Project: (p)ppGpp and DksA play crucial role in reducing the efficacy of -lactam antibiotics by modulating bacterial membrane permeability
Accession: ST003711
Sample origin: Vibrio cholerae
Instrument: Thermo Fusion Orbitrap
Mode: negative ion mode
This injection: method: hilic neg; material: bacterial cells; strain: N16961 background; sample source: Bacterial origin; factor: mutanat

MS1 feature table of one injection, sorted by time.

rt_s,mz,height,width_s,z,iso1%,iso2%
250,764.3132,5.7e3,23,-,-,-
250,282.8089,5.6e3,34,-,-,-
250,452.6085,4.8e3,21,-,-,-
251,274.0934,4.9e4,11,-,-,-
251,243.0817,2.7e4,37,-,-,-
251,480.5622,2.0e4,34,-,-,-
251,240.7933,1.9e4,44,-,-,-
251,392.0795,1.8e4,44,-,-,-
251,484.5567,1.7e4,35,-,-,-
251,464.5878,1.7e4,34,-,-,-
251,320.7174,1.4e4,43,-,-,-
251,542.5153,1.4e4,34,-,-,-
251,300.7491,1.2e4,43,-,-,-
251,614.4507,1.2e4,34,-,-,-
251,692.3779,1.2e4,32,-,-,-
251,425.9204,1.0e4,34,-,-,-
251,478.5649,9.2e3,35,-,-,-
251,676.4037,9.1e3,35,-,-,-
251,612.4536,9.0e3,28,-,-,-
251,630.4249,8.8e3,35,-,-,-
251,560.4866,8.8e3,30,-,-,-
251,218.1035,8.4e3,12,-,-,-
251,544.5128,8.3e3,35,-,-,-
251,359.1251,8.0e3,9,-,-,-
251,376.6789,7.7e3,35,-,-,-
251,450.6116,6.8e3,34,-,-,-
251,113.0606,6.8e3,85,-,-,-
251,986.1111,6.3e3,25,-,-,-
251,100.0038,5.0e3,7,-,-,-
253,367.1359,1.4e4,7,-,-,-
253,290.8406,9.2e3,43,-,-,-
253,298.7520,8.3e3,44,-,-,-
253,300.0857,7.2e3,41,-,-,-
253,391.0859,6.3e3,41,-,-,-
253,160.9113,6.2e3,58,-,-,-
253,166.0761,5.3e3,18,-,-,-
253,93.0092,5.0e3,30,-,-,-
255,302.0995,2.4e4,39,-,-,-
255,159.0661,1.1e4,19,-,-,-
255,198.0748,8.8e3,57,-,-,-
